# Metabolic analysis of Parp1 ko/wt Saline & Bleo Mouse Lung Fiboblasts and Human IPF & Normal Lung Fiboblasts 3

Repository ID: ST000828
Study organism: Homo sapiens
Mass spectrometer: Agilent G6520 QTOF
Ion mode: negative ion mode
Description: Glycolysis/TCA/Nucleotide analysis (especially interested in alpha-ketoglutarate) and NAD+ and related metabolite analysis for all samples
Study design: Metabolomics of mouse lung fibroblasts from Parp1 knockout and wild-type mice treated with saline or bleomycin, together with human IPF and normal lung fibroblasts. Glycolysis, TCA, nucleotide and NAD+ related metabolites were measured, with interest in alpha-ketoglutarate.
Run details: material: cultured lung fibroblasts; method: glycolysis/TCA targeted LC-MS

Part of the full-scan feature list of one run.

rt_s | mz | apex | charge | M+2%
431 | 882.525 | 8.2e2 | - | -
432 | 233.118 | 3.8e3 | - | -
432 | 61.988 | 2.0e3 | - | -
432 | 416.228 | 1.5e3 | - | -
432 | 417.225 | 1.3e3 | - | -
432 | 890.589 | 8.9e2 | - | -
433 | 331.190 | 1.8e3 | - | -
433 | 282.248 | 1.1e3 | - | -
433 | 1008.016 | 8.1e2 | - | -
434 | 176.044 | 1.4e3 | - | -
434 | 385.181 | 1.2e3 | - | -
434 | 585.321 | 8.2e2 | - | -
435 | 335.219 | 1.4e3 | - | -
435 | 220.118 | 8.0e2 | - | -
436 | 391.204 | 1.5e3 | - | -
436 | 317.208 | 1.3e3 | - | -
436 | 183.010 | 1.1e3 | - | -
436 | 151.047 | 7.8e2 | - | -
437 | 213.113 | 2.4e3 | - | -
437 | 888.572 | 1.1e3 | - | -
437 | 1008.002 | 9.8e2 | - | -
437 | 174.990 | 7.8e2 | - | -
438 | 137.030 | 3.6e3 | - | -
438 | 785.981 | 1.1e3 | - | -
438 | 796.020 | 9.6e2 | - | -
439 | 171.102 | 2.6e3 | - | -
439 | 416.224 | 1.6e3 | - | -
439 | 369.223 | 1.5e3 | - | -
439 | 882.527 | 1.1e3 | - | -
441 | 249.029 | 9.3e2 | - | -
441 | 113.022 | 8.4e2 | - | -
442 | 884.539 | 9.1e2 | - | -
443 | 305.020 | 1.1e3 | - | -
443 | 176.990 | 8.3e2 | - | -
445 | 130.085 | 2.4e3 | - | -
445 | 251.159 | 1.5e3 | - | -
445 | 129.092 | 1.5e3 | - | -
445 | 305.245 | 8.7e2 | - | -
446 | 145.086 | 1.2e3 | - | -
446 | 715.972 | 9.5e2 | - | -
447 | 237.091 | 2.2e3 | - | -
448 | 146.084 | 1.0e3 | - | -
448 | 858.525 | 9.9e2 | - | -
448 | 357.932 | 9.1e2 | - | -
448 | 183.006 | 8.4e2 | - | -
450 | 421.216 | 1.1e3 | - | -
451 | 116.972 | 1.2e3 | - | -
451 | 861.545 | 8.1e2 | - | -
452 | 261.060 | 1.9e3 | - | -
452 | 935.966 | 1.3e3 | - | -
452 | 305.016 | 1.1e3 | - | -
452 | 785.977 | 1.1e3 | - | -
452 | 383.115 | 9.9e2 | - | -
452 | 994.027 | 9.0e2 | - | -
452 | 223.020 | 8.3e2 | - | -
453 | 241.216 | 2.0e3 | - | -
453 | 303.232 | 1.7e3 | - | -
453 | 121.035 | 1.0e3 | - | -
454 | 174.095 | 9.6e2 | - | -
455 | 680.213 | 9.9e2 | - | -
456 | 243.080 | 1.1e3 | - | -
457 | 860.542 | 1.4e3 | - | -
457 | 282.086 | 1.3e3 | - | -
457 | 145.090 | 1.1e3 | - | -
457 | 223.136 | 9.4e2 | - | -
458 | 703.444 | 1.5e3 | 1 | -
459 | 193.054 | 1.5e3 | - | -
460 | 490.291 | 1.3e3 | 1 | -
461 | 299.002 | 9.2e2 | - | -
461 | 172.959 | 8.8e2 | - | -
461 | 247.043 | 8.7e2 | - | -
462 | 863.562 | 1.7e3 | - | -
462 | 822.542 | 1.4e3 | - | -
463 | 839.995 | 8.6e2 | - | -
464 | 293.075 | 8.9e2 | - | -
464 | 198.088 | 8.5e2 | - | -
464 | 227.129 | 7.9e2 | - | -
465 | 862.558 | 3.1e3 | - | -
466 | 235.176 | 1.0e3 | - | -
466 | 335.218 | 9.7e2 | - | -
466 | 425.132 | 8.5e2 | - | -
467 | 146.081 | 1.3e3 | - | -
467 | 608.323 | 1.1e3 | - | -
467 | 678.214 | 1.1e3 | - | -
467 | 157.085 | 8.9e2 | - | -
468 | 208.071 | 1.1e3 | - | -
468 | 239.075 | 9.7e2 | - | -
469 | 261.059 | 1.3e3 | - | -
470 | 866.589 | 2.8e3 | - | -
470 | 317.119 | 1.3e3 | - | -
470 | 172.957 | 9.9e2 | - | -
471 | 833.515 | 3.9e3 | - | -
471 | 823.531 | 1.2e3 | - | -
471 | 243.080 | 1.1e3 | - | -
472 | 121.031 | 1.2e3 | - | -
472 | 341.106 | 1.0e3 | - | -
472 | 385.176 | 9.2e2 | - | -
473 | 867.592 | 1.7e3 | 1 | -
473 | 385.182 | 8.8e2 | - | -
474 | 822.530 | 2.3e3 | - | -
